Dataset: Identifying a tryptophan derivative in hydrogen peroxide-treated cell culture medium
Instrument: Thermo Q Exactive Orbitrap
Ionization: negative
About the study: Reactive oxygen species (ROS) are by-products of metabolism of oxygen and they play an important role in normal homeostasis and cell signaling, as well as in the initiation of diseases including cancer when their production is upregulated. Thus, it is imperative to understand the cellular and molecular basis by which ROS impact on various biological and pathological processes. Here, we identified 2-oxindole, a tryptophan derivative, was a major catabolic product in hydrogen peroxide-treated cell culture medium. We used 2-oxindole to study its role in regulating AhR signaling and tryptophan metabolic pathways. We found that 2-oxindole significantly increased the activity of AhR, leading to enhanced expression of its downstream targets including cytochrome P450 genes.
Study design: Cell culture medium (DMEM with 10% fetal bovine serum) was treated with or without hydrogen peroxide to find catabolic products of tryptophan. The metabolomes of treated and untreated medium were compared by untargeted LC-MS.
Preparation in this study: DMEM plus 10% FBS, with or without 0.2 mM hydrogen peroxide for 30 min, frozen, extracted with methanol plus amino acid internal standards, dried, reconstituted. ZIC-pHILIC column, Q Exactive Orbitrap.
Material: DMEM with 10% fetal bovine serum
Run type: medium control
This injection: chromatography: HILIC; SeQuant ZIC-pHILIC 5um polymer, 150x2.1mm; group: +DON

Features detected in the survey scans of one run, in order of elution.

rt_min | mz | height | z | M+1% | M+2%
0.13 | 131.0833 | 1.9e5 | - | - | -
0.13 | 80.0107 | 1.8e5 | - | - | -
0.13 | 199.0758 | 1.8e5 | - | - | -
0.13 | 180.9886 | 1.7e5 | - | - | -
0.13 | 227.2012 | 1.6e5 | - | - | -
0.13 | 281.2486 | 1.6e5 | - | - | -
0.13 | 89.0363 | 1.5e5 | - | - | -
0.13 | 120.0687 | 1.4e5 | - | - | -
0.13 | 142.0500 | 1.4e5 | - | - | -
0.13 | 98.9658 | 1.4e5 | - | - | -
0.13 | 94.0287 | 1.3e5 | - | - | -
0.13 | 118.0499 | 1.3e5 | - | - | -
0.13 | 146.0238 | 1.2e5 | - | - | -
0.13 | 136.0394 | 1.1e5 | - | - | -
0.13 | 213.1855 | 1.1e5 | - | - | -
0.13 | 229.0251 | 1.0e5 | - | - | -
0.13 | 92.0464 | 1.0e5 | - | - | -
0.13 | 144.0656 | 1.0e5 | - | - | -
0.13 | 211.1335 | 8.9e4 | - | - | -
0.13 | 213.1491 | 8.5e4 | - | - | -
0.13 | 155.1068 | 8.4e4 | - | - | -
0.13 | 150.0009 | 7.9e4 | - | - | -
0.13 | 144.1101 | 7.7e4 | - | - | -
0.13 | 140.0343 | 7.5e4 | - | - | -
0.13 | 104.9989 | 7.5e4 | - | - | -
0.13 | 174.0981 | 7.5e4 | - | - | -
0.13 | 233.1543 | 7.1e4 | - | - | -
0.13 | 156.0656 | 6.9e4 | - | - | -
0.13 | 171.0192 | 6.8e4 | - | - | -
0.13 | 241.2170 | 6.7e4 | - | - | -
0.13 | 150.0551 | 6.6e4 | - | - | -
0.13 | 108.0443 | 6.5e4 | - | - | -
0.13 | 151.0391 | 6.4e4 | - | - | -
0.13 | 128.0706 | 5.9e4 | - | - | -
0.13 | 124.0010 | 5.7e4 | - | - | -
0.13 | 253.2172 | 5.7e4 | - | - | -
0.13 | 141.0183 | 5.6e4 | - | - | -
0.13 | 169.1225 | 5.6e4 | - | - | -
0.13 | 158.0813 | 5.3e4 | - | - | -
0.13 | 201.1125 | 5.3e4 | - | - | -
0.13 | 165.0660 | 5.2e4 | - | - | -
0.13 | 119.0717 | 5.2e4 | - | - | -
0.13 | 138.0549 | 4.8e4 | - | - | -
0.13 | 227.1649 | 4.7e4 | - | - | -
0.13 | 123.0077 | 4.4e4 | - | - | -
0.13 | 239.1286 | 3.9e4 | - | - | -
0.13 | 170.0813 | 3.0e4 | - | - | -
0.13 | 191.1070 | 2.7e4 | - | - | -
0.13 | 149.0598 | 2.6e4 | - | - | -
0.15 | 146.9649 | 1.4e5 | - | - | -
0.15 | 165.0399 | 1.3e5 | - | - | -
0.15 | 162.0187 | 9.9e4 | - | - | -
0.15 | 93.0166 | 9.3e4 | - | - | -
0.15 | 83.0124 | 4.2e4 | - | - | -
0.15 | 239.0594 | 3.8e4 | - | - | -
0.15 | 135.9441 | 3.1e4 | - | - | -
0.15 | 133.0860 | 2.6e4 | - | - | -
0.18 | 93.0335 | 1.6e5 | - | - | -
0.18 | 163.1119 | 3.7e4 | - | - | -
0.24 | 118.9172 | 8.1e4 | - | - | -
0.24 | 194.9052 | 7.2e4 | - | - | -
0.24 | 117.9276 | 2.9e4 | - | - | -
0.27 | 93.0178 | 8.9e4 | - | - | -
0.27 | 235.9533 | 3.0e4 | - | - | -
0.29 | 170.9960 | 2.6e4 | - | - | -
0.29 | 173.9567 | 2.3e4 | - | - | -
0.29 | 94.9969 | 2.0e4 | - | - | -
0.31 | 162.9592 | 1.5e5 | - | - | -
0.31 | 91.0052 | 4.4e4 | - | - | -
0.31 | 154.9464 | 3.6e4 | - | - | -
0.31 | 207.1385 | 3.5e4 | - | - | -
0.31 | 125.1078 | 2.2e4 | - | - | -
0.33 | 119.0351 | 5.0e4 | - | - | -
0.33 | 194.9392 | 4.4e4 | - | - | -
0.33 | 222.9145 | 2.0e4 | - | - | -
0.33 | 125.8980 | 2.0e4 | - | - | -
0.33 | 178.9332 | 1.8e4 | - | - | -
0.36 | 132.0291 | 6.1e4 | - | - | -
0.36 | 272.0188 | 2.2e4 | - | - | -
0.36 | 84.0210 | 1.7e4 | - | - | -
0.38 | 228.9315 | 8.4e4 | - | - | -
0.38 | 235.1701 | 3.8e4 | - | - | -
0.38 | 244.9056 | 2.9e4 | - | - | -
0.38 | 234.9321 | 2.3e4 | - | - | -
0.40 | 107.9330 | 2.0e4 | - | - | -
0.40 | 121.0032 | 1.9e4 | - | - | -
0.45 | 132.0292 | 4.5e4 | - | - | -
0.45 | 165.0660 | 2.5e4 | - | - | -
0.52 | 143.0353 | 8.6e4 | - | - | -
0.54 | 235.0735 | 3.2e4 | - | - | -
0.54 | 254.1045 | 2.7e4 | - | - | -
0.54 | 118.0036 | 2.6e4 | - | - | -
0.54 | 163.0809 | 2.5e4 | - | - | -
0.54 | 216.0523 | 2.5e4 | - | - | -
0.54 | 124.0142 | 2.3e4 | - | - | -
0.54 | 109.0225 | 2.3e4 | - | - | -
0.54 | 156.0306 | 2.0e4 | - | - | -
0.57 | 153.0408 | 4.9e4 | - | - | -
0.57 | 73.0158 | 3.5e4 | - | - | -
0.57 | 74.9927 | 3.0e4 | - | - | -
0.59 | 68.0243 | 3.6e4 | - | - | -
0.59 | 103.0291 | 3.3e4 | - | - | -
0.59 | 189.0411 | 3.0e4 | - | - | -
0.62 | 192.0520 | 3.1e4 | - | - | -
0.62 | 125.8989 | 3.0e4 | - | - | -
0.62 | 205.0837 | 2.2e4 | - | - | -
0.62 | 236.0939 | 1.9e4 | - | - | -
0.64 | 156.9420 | 3.1e4 | - | - | -
0.64 | 309.1221 | 2.7e4 | - | - | -
0.64 | 271.0949 | 2.6e4 | - | - | -
0.66 | 134.0587 | 1.6e5 | - | - | -
0.66 | 107.0149 | 1.6e5 | - | - | -
0.66 | 132.0193 | 6.5e4 | - | - | -
0.66 | 83.0101 | 5.4e4 | - | - | -
0.66 | 236.0786 | 2.7e4 | - | - | -
0.66 | 215.0763 | 2.4e4 | - | - | -
0.66 | 222.0629 | 2.2e4 | - | - | -
0.68 | 124.0518 | 5.5e4 | - | - | -
0.68 | 123.0566 | 3.3e4 | - | - | -
0.68 | 166.0806 | 2.7e4 | - | - | -
0.68 | 261.1107 | 2.1e4 | - | - | -
0.68 | 97.0509 | 2.0e4 | - | - | -
0.71 | 109.0599 | 3.6e4 | - | - | -
0.71 | 162.0857 | 3.3e4 | - | - | -
0.71 | 134.9720 | 3.0e4 | - | - | -
0.71 | 175.0810 | 2.8e4 | - | - | -
0.71 | 258.0997 | 2.7e4 | - | - | -
0.71 | 145.0825 | 2.7e4 | - | - | -
0.71 | 161.0541 | 2.5e4 | - | - | -
0.71 | 158.1258 | 1.9e4 | - | - | -
0.73 | 136.0142 | 3.5e4 | - | - | -
0.73 | 150.0775 | 2.4e4 | - | - | -
0.73 | 461.7714 | 2.3e4 | - | - | -
0.75 | 105.0585 | 8.2e4 | - | - | -
0.75 | 298.9137 | 5.4e4 | - | - | -
0.75 | 112.0141 | 3.3e4 | - | - | -
0.75 | 154.9415 | 3.2e4 | - | - | -
0.75 | 294.9036 | 2.9e4 | - | - | -
0.75 | 238.0925 | 2.3e4 | - | - | -
0.77 | 107.0557 | 9.9e4 | - | - | -
0.79 | 292.1317 | 2.3e4 | - | - | -
0.81 | 119.0352 | 1.3e5 | - | - | -
0.81 | 143.0353 | 1.2e5 | - | - | -
0.81 | 180.0771 | 1.1e5 | - | - | -
0.81 | 191.0567 | 1.1e5 | - | - | -
0.81 | 134.0461 | 1.0e5 | - | - | -
0.81 | 207.0882 | 9.1e4 | - | - | -
0.81 | 168.0770 | 8.6e4 | - | - | -
0.81 | 158.0350 | 8.3e4 | - | - | -
0.81 | 126.0662 | 6.5e4 | - | - | -
0.81 | 123.0382 | 5.8e4 | - | - | -
0.81 | 185.0574 | 5.6e4 | - | - | -
0.81 | 132.0305 | 5.4e4 | - | - | -
0.81 | 85.0396 | 4.7e4 | - | - | -
0.81 | 112.0586 | 4.7e4 | - | - | -
0.81 | 186.0666 | 4.5e4 | - | - | -
0.81 | 188.0651 | 4.2e4 | - | - | -
0.81 | 224.0686 | 3.9e4 | - | - | -
0.81 | 271.1314 | 3.6e4 | - | - | -
0.81 | 205.0918 | 3.3e4 | - | - | -
0.81 | 137.0234 | 3.0e4 | - | - | -
0.81 | 290.1161 | 2.9e4 | - | - | -
0.81 | 231.0884 | 2.9e4 | - | - | -
0.81 | 263.1051 | 2.8e4 | - | - | -
0.81 | 235.0735 | 2.7e4 | - | - | -
0.81 | 905.0623 | 2.6e4 | - | - | -
0.81 | 226.0577 | 2.5e4 | - | - | -
0.81 | 145.0146 | 2.5e4 | - | - | -
0.81 | 166.0725 | 2.5e4 | - | - | -
0.81 | 136.0699 | 2.2e4 | - | - | -
0.86 | 280.1316 | 3.2e4 | - | - | -
0.88 | 239.0684 | 3.7e4 | - | - | -
0.88 | 109.0225 | 3.4e4 | - | - | -
0.88 | 320.8956 | 3.2e4 | - | - | -
0.88 | 162.0493 | 2.6e4 | - | - | -
0.88 | 137.0822 | 2.6e4 | - | - | -
0.88 | 125.8990 | 2.4e4 | - | - | -
0.88 | 133.0228 | 2.1e4 | - | - | -
0.90 | 107.0550 | 1.4e5 | - | - | -
0.90 | 220.0836 | 6.6e4 | - | - | -
0.90 | 83.0377 | 4.9e4 | - | - | -
0.90 | 110.0711 | 4.6e4 | - | - | -
0.90 | 98.9658 | 2.2e4 | - | - | -
0.90 | 82.0534 | 2.1e4 | - | - | -
0.93 | 93.0083 | 1.7e5 | - | - | -
0.93 | 98.0349 | 1.7e5 | - | - | -
0.93 | 173.0572 | 6.1e4 | - | - | -
0.93 | 272.0187 | 2.6e4 | - | - | -
0.93 | 204.0521 | 2.4e4 | - | - | -
0.95 | 127.0502 | 1.5e5 | - | - | -
0.95 | 167.0567 | 1.3e5 | - | - | -
0.95 | 94.0036 | 9.6e4 | - | - | -
0.95 | 176.0650 | 7.3e4 | - | - | -
0.95 | 222.0781 | 6.0e4 | - | - | -
0.95 | 96.0192 | 5.2e4 | - | - | -
0.95 | 153.0772 | 4.4e4 | - | - | -
0.95 | 183.0517 | 3.9e4 | - | - | -
0.95 | 211.0812 | 3.7e4 | - | - | -
0.95 | 144.0193 | 3.5e4 | - | - | -
0.95 | 219.0995 | 3.4e4 | - | - | -
0.95 | 305.1271 | 2.9e4 | - | - | -
0.95 | 236.0786 | 2.7e4 | - | - | -
0.95 | 105.0321 | 2.4e4 | - | - | -
0.97 | 235.1701 | 2.5e4 | - | - | -
0.97 | 216.0522 | 2.3e4 | - | - | -
0.97 | 323.1377 | 1.8e4 | - | - | -
0.99 | 101.9798 | 2.3e4 | - | - | -
0.99 | 186.0858 | 2.1e4 | - | - | -
0.99 | 194.0928 | 2.0e4 | - | - | -
0.99 | 161.0540 | 2.0e4 | - | - | -
1.01 | 233.1544 | 2.8e4 | - | - | -
1.01 | 85.0032 | 2.7e4 | - | - | -
1.03 | 285.1106 | 2.3e4 | - | - | -
1.06 | 113.0597 | 2.0e4 | - | - | -
1.08 | 161.0347 | 1.9e4 | - | - | -
1.10 | 132.0323 | 1.7e4 | - | - | -
1.12 | 105.0585 | 7.3e4 | - | - | -
1.12 | 258.9210 | 5.8e4 | - | - | -
1.12 | 184.9672 | 5.5e4 | - | - | -
1.12 | 235.9533 | 4.6e4 | - | - | -
1.12 | 156.9421 | 3.8e4 | - | - | -
1.12 | 320.8958 | 3.2e4 | - | - | -
1.12 | 82.0480 | 2.8e4 | - | - | -
1.12 | 107.9330 | 2.5e4 | - | - | -
1.12 | 85.9985 | 2.1e4 | - | - | -
1.16 | 105.9350 | 5.3e4 | - | - | -
1.19 | 204.9127 | 4.6e4 | - | - | -
1.19 | 250.0365 | 3.3e4 | - | - | -
1.19 | 74.9927 | 2.9e4 | - | - | -
1.19 | 125.8987 | 2.8e4 | - | - | -
1.19 | 137.0234 | 2.3e4 | - | - | -
1.19 | 180.9574 | 1.7e4 | - | - | -
1.21 | 166.0977 | 4.4e4 | - | - | -
1.21 | 232.1200 | 4.3e4 | - | - | -
1.21 | 222.0629 | 2.9e4 | - | - | -
1.21 | 336.8989 | 2.6e4 | - | - | -
1.21 | 161.0653 | 2.6e4 | - | - | -
1.21 | 166.0806 | 2.6e4 | - | - | -
1.21 | 168.0405 | 2.2e4 | - | - | -
1.21 | 229.0921 | 1.9e4 | - | - | -
1.23 | 107.0556 | 1.4e5 | - | - | -
1.23 | 94.9919 | 4.3e4 | - | - | -
1.23 | 109.0192 | 3.2e4 | - | - | -
1.23 | 165.0660 | 2.3e4 | - | - | -
1.23 | 106.1191 | 1.9e4 | - | - | -
1.25 | 273.1106 | 2.9e4 | - | - | -
1.25 | 118.0036 | 1.9e4 | - | - | -
1.27 | 141.9228 | 3.3e4 | - | - | -
1.27 | 267.1113 | 2.9e4 | - | - | -
1.27 | 213.0969 | 2.9e4 | - | - | -
1.27 | 188.0651 | 2.6e4 | - | - | -
1.27 | 257.0794 | 2.3e4 | - | - | -
1.27 | 91.0055 | 2.0e4 | - | - | -
1.30 | 107.0154 | 1.3e5 | - | - | -
1.30 | 143.0353 | 1.1e5 | - | - | -
1.30 | 106.0995 | 6.8e4 | - | - | -
1.30 | 144.0193 | 2.9e4 | - | - | -
1.30 | 136.0141 | 2.0e4 | - | - | -
1.32 | 120.0318 | 2.7e4 | - | - | -
1.32 | 91.0130 | 2.3e4 | - | - | -
1.34 | 83.0379 | 4.0e4 | - | - | -
1.41 | 134.0472 | 5.9e4 | - | - | -
1.41 | 256.2362 | 2.2e4 | - | - | -
1.43 | 120.0192 | 1.5e5 | - | - | -
1.43 | 215.0934 | 8.7e4 | - | - | -
1.43 | 215.1046 | 8.0e4 | - | - | -
1.43 | 213.0778 | 6.9e4 | - | - | -
1.43 | 173.0654 | 6.4e4 | - | - | -
1.43 | 99.0553 | 5.4e4 | - | - | -
1.43 | 203.0762 | 4.7e4 | - | - | -
1.43 | 195.0880 | 4.6e4 | - | - | -
1.43 | 211.0812 | 4.3e4 | - | - | -
1.43 | 129.0447 | 4.3e4 | - | - | -
1.43 | 162.0412 | 4.3e4 | - | - | -
1.43 | 305.1270 | 4.0e4 | - | - | -
1.43 | 293.1271 | 3.8e4 | - | - | -
1.43 | 256.1203 | 3.1e4 | - | - | -
1.43 | 267.1112 | 3.1e4 | - | - | -
1.43 | 92.0131 | 3.0e4 | - | - | -
1.43 | 100.0029 | 3.0e4 | - | - | -
1.43 | 308.1268 | 3.0e4 | - | - | -
1.43 | 309.1221 | 3.0e4 | - | - | -
1.43 | 165.0853 | 2.9e4 | - | - | -
1.43 | 236.0939 | 2.9e4 | - | - | -
1.43 | 161.0541 | 2.9e4 | - | - | -
1.43 | 265.0956 | 2.6e4 | - | - | -
1.43 | 106.0002 | 2.5e4 | - | - | -
1.43 | 268.1317 | 2.3e4 | - | - | -
1.43 | 162.0493 | 2.2e4 | - | - | -
1.43 | 280.0952 | 2.1e4 | - | - | -
1.45 | 79.0291 | 7.6e4 | - | - | -
1.45 | 239.0684 | 3.3e4 | - | - | -
1.45 | 118.0036 | 3.2e4 | - | - | -
1.45 | 204.0521 | 3.0e4 | - | - | -
1.45 | 103.0291 | 3.0e4 | - | - | -
1.45 | 77.0134 | 2.8e4 | - | - | -
1.45 | 125.8989 | 2.7e4 | - | - | -
1.45 | 159.0496 | 2.7e4 | - | - | -
1.45 | 231.0883 | 2.6e4 | - | - | -
1.45 | 155.0452 | 2.5e4 | - | - | -
1.45 | 244.1031 | 2.4e4 | - | - | -
1.45 | 229.0921 | 2.2e4 | - | - | -
1.45 | 236.0786 | 2.1e4 | - | - | -
1.45 | 92.0403 | 2.0e4 | - | - | -
1.48 | 150.0775 | 3.2e4 | - | - | -
1.50 | 107.0551 | 1.7e5 | - | - | -
1.50 | 154.9414 | 2.4e4 | - | - | -
1.50 | 263.1050 | 2.3e4 | - | - | -
1.50 | 905.0676 | 1.9e4 | - | - | -
1.50 | 99.0440 | 1.8e4 | - | - | -
1.53 | 235.9531 | 2.5e4 | - | - | -
1.55 | 166.0724 | 2.5e4 | - | - | -
1.59 | 107.0153 | 1.5e5 | - | - | -
1.64 | 235.1700 | 1.8e4 | - | - | -
1.69 | 84.0444 | 7.2e4 | - | - | -
1.69 | 291.1114 | 3.4e4 | - | - | -
1.69 | 134.0479 | 3.2e4 | - | - | -
1.69 | 215.0763 | 2.6e4 | - | - | -
1.69 | 253.1036 | 2.4e4 | - | - | -
1.69 | 153.0296 | 2.3e4 | - | - | -
1.69 | 184.0702 | 2.1e4 | - | - | -
1.71 | 100.0029 | 2.2e4 | - | - | -
1.73 | 198.9537 | 6.1e4 | - | - | -
1.73 | 143.0816 | 4.8e4 | - | - | -
1.73 | 109.0603 | 4.3e4 | - | - | -
1.73 | 116.9584 | 3.9e4 | - | - | -
1.73 | 168.0406 | 2.7e4 | - | - | -
1.73 | 91.0447 | 2.6e4 | - | - | -
1.73 | 220.1784 | 2.5e4 | - | - | -
1.73 | 136.0618 | 1.7e4 | - | - | -
1.75 | 107.0146 | 1.2e5 | - | - | -
1.75 | 248.1151 | 2.9e4 | - | - | -
1.78 | 85.9985 | 5.2e4 | - | - | -
1.80 | 141.0295 | 3.1e4 | - | - | -
1.82 | 239.1048 | 1.8e5 | - | - | -
1.82 | 189.0886 | 1.7e5 | - | - | -
1.82 | 227.1047 | 1.6e5 | - | - | -
1.82 | 150.0299 | 1.3e5 | - | - | -
1.82 | 182.0464 | 1.3e5 | - | - | -
1.82 | 172.0701 | 1.2e5 | - | - | -
1.82 | 187.0811 | 1.2e5 | - | - | -
1.82 | 231.0996 | 1.1e5 | - | - | -
1.82 | 197.0575 | 1.1e5 | - | - | -
1.82 | 199.0620 | 1.1e5 | - | - | -
1.82 | 215.0682 | 9.7e4 | - | - | -
1.82 | 117.0447 | 9.6e4 | - | - | -
1.82 | 137.0540 | 9.4e4 | - | - | -
1.82 | 282.1110 | 9.0e4 | - | - | -
1.82 | 197.0826 | 8.9e4 | - | - | -
1.82 | 214.1094 | 8.9e4 | - | - | -
1.82 | 179.0930 | 8.2e4 | - | - | -
1.82 | 268.0952 | 8.1e4 | - | - | -
1.82 | 126.0298 | 7.3e4 | - | - | -
1.82 | 234.0993 | 7.0e4 | - | - | -
1.82 | 185.0462 | 7.0e4 | - | - | -
1.82 | 227.0683 | 6.8e4 | - | - | -
1.82 | 250.0846 | 6.7e4 | - | - | -
1.82 | 120.0431 | 6.5e4 | - | - | -
1.82 | 144.0431 | 6.4e4 | - | - | -
1.82 | 160.0871 | 6.1e4 | - | - | -
1.82 | 245.1155 | 6.0e4 | - | - | -
1.82 | 125.0539 | 5.8e4 | - | - | -
1.82 | 244.1202 | 5.7e4 | - | - | -
1.82 | 203.0680 | 5.3e4 | - | - | -
1.82 | 181.0512 | 5.0e4 | - | - | -
1.82 | 235.0735 | 5.0e4 | - | - | -
1.82 | 190.0615 | 4.8e4 | - | - | -
1.82 | 244.0951 | 4.6e4 | - | - | -
1.82 | 178.0978 | 4.5e4 | - | - | -
1.82 | 208.0623 | 4.5e4 | - | - | -
1.82 | 242.1158 | 4.4e4 | - | - | -
1.82 | 273.1107 | 4.4e4 | - | - | -
1.82 | 118.0412 | 4.1e4 | - | - | -
1.82 | 185.0654 | 3.8e4 | - | - | -
1.82 | 205.0838 | 3.7e4 | - | - | -
1.82 | 271.0951 | 3.4e4 | - | - | -
1.82 | 109.0225 | 3.3e4 | - | - | -
1.82 | 244.1032 | 3.2e4 | - | - | -
1.82 | 245.0791 | 3.2e4 | - | - | -
1.82 | 258.0996 | 3.1e4 | - | - | -
1.82 | 192.0520 | 2.8e4 | - | - | -
1.82 | 323.1376 | 2.8e4 | - | - | -
1.82 | 229.1204 | 2.6e4 | - | - | -
1.82 | 279.3455 | 2.2e4 | - | - | -
1.85 | 84.0210 | 2.8e4 | - | - | -
1.90 | 188.0934 | 1.9e5 | - | - | -
1.90 | 174.0665 | 1.8e5 | - | - | -
1.90 | 176.0569 | 1.6e5 | - | - | -
1.90 | 176.0821 | 1.5e5 | - | - | -
1.90 | 200.0571 | 1.5e5 | - | - | -
1.90 | 123.0665 | 1.5e5 | - | - | -
1.90 | 218.1043 | 1.5e5 | - | - | -
1.90 | 255.0998 | 1.5e5 | - | - | -
1.90 | 119.0352 | 1.4e5 | - | - | -
1.90 | 169.0511 | 1.3e5 | - | - | -
1.90 | 178.0726 | 1.3e5 | - | - | -
1.90 | 89.0135 | 1.2e5 | - | - | -
1.90 | 223.0733 | 1.2e5 | - | - | -
1.90 | 242.1045 | 1.2e5 | - | - | -
1.90 | 179.0568 | 1.2e5 | - | - | -
